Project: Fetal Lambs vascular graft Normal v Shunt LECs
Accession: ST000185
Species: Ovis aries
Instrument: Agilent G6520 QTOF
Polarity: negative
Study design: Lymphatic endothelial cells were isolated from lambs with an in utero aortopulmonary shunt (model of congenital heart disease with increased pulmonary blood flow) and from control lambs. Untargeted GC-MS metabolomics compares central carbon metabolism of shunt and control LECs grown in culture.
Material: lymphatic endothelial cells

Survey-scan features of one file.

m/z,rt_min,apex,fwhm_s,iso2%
194.880,23.75,2.5e3,68,-
338.895,23.80,2.1e3,91,-
186.973,23.80,1.7e3,73,-
192.993,23.80,1.6e3,14,-
193.028,23.82,1.9e3,8,-
223.022,23.83,1.7e3,99,-
436.858,23.90,1.9e3,213,-
192.886,23.93,1.8e3,14,-
235.018,24.00,2.1e3,7,-
414.861,24.15,2.6e3,6,-
578.814,24.15,2.5e3,212,-
194.878,24.20,2.3e3,13,-
244.965,24.20,2.2e3,96,-
283.263,24.23,3.3e3,325,-
156.947,24.23,2.6e3,123,-
234.921,24.25,1.9e3,11,-
274.879,24.25,1.6e3,19,-
414.856,24.27,2.4e3,6,-
518.848,24.78,2.3e3,57,-
235.022,24.80,2.0e3,9,-
235.025,24.83,2.0e3,12,-
223.021,24.87,2.0e3,74,-
292.890,24.88,6.8e3,254,-
310.901,24.92,2.7e3,253,-
194.878,24.92,2.0e3,4,-
216.924,24.93,1.7e3,188,-
254.902,25.05,2.4e3,117,-
440.864,25.13,2.4e3,134,-
436.861,25.17,1.8e3,6,-
194.879,25.18,2.6e3,57,-
173.957,25.22,3.6e3,252,-
518.850,25.22,2.4e3,32,-
265.033,25.23,1.6e3,55,-
436.858,25.25,2.0e3,34,-
196.881,25.27,1.8e3,12,-
414.862,25.33,3.1e3,64,-
116.962,25.38,3.0e3,309,-
536.806,25.38,1.7e3,130,-
254.903,25.40,2.3e3,43,-
706.993,25.42,1.8e3,163,-
235.027,25.43,2.3e3,12,-
252.909,25.43,1.8e3,88,-
410.855,25.48,1.7e3,83,-
156.946,25.50,2.5e3,37,-
176.930,25.55,1.9e3,64,-
217.002,25.57,3.9e3,703,-
192.885,25.57,1.7e3,10,-
352.856,25.60,2.9e3,249,-
193.025,25.60,1.9e3,9,-
370.868,25.62,2.6e3,208,-
473.845,25.63,2.4e3,243,-
438.852,25.63,1.7e3,9,-
175.043,25.67,9.8e3,704,-
174.955,25.67,3.5e3,154,-
234.921,25.68,1.8e3,14,-
196.884,25.72,1.6e3,6,-
294.888,25.73,1.7e3,136,-
335.901,25.75,3.2e3,224,-
274.880,25.77,1.7e3,86,-
358.877,25.77,1.6e3,124,-
194.938,25.78,3.3e3,237,-
186.974,25.78,2.1e3,113,-
196.880,25.78,1.8e3,13,-
154.947,25.80,2.5e4,285,-
207.067,25.80,4.4e3,260,-
518.848,25.82,2.0e3,41,-
881.023,25.83,2.2e3,561,-
414.865,25.88,3.0e3,13,-
244.965,25.88,2.1e3,101,-
780.026,25.88,1.6e3,312,-
192.882,25.90,2.2e3,79,-
196.883,25.90,1.8e3,18,-
336.897,25.92,1.2e4,239,-
155.947,25.92,3.1e3,243,-
293.890,25.95,1.8e3,167,-
254.901,25.97,2.5e3,43,-
119.036,25.98,2.4e4,705,-
398.862,25.98,3.1e3,221,-
414.861,25.98,3.1e3,48,-
156.947,25.98,2.6e3,45,-
194.881,25.98,2.2e3,13,-
263.035,26.00,7.6e3,384,-
240.969,26.00,5.1e3,703,-
179.014,26.00,4.4e3,330,-
436.858,26.00,2.1e3,19,-
397.863,26.02,3.7e3,256,-
475.841,26.02,3.4e3,238,-
193.025,26.03,2.2e3,10,-
278.943,26.05,1.7e3,218,-
276.943,26.07,1.8e3,9,-
337.897,26.08,3.6e3,218,-
232.924,26.10,9.0e3,318,-
136.936,26.10,7.0e3,254,-
456.831,26.10,3.7e3,251,-
395.867,26.10,3.1e3,224,-
412.827,26.13,3.5e3,212,-
265.033,26.13,1.7e3,53,-
474.841,26.15,9.2e3,255,-
172.957,26.20,3.0e4,290,-
476.839,26.20,3.0e3,266,-
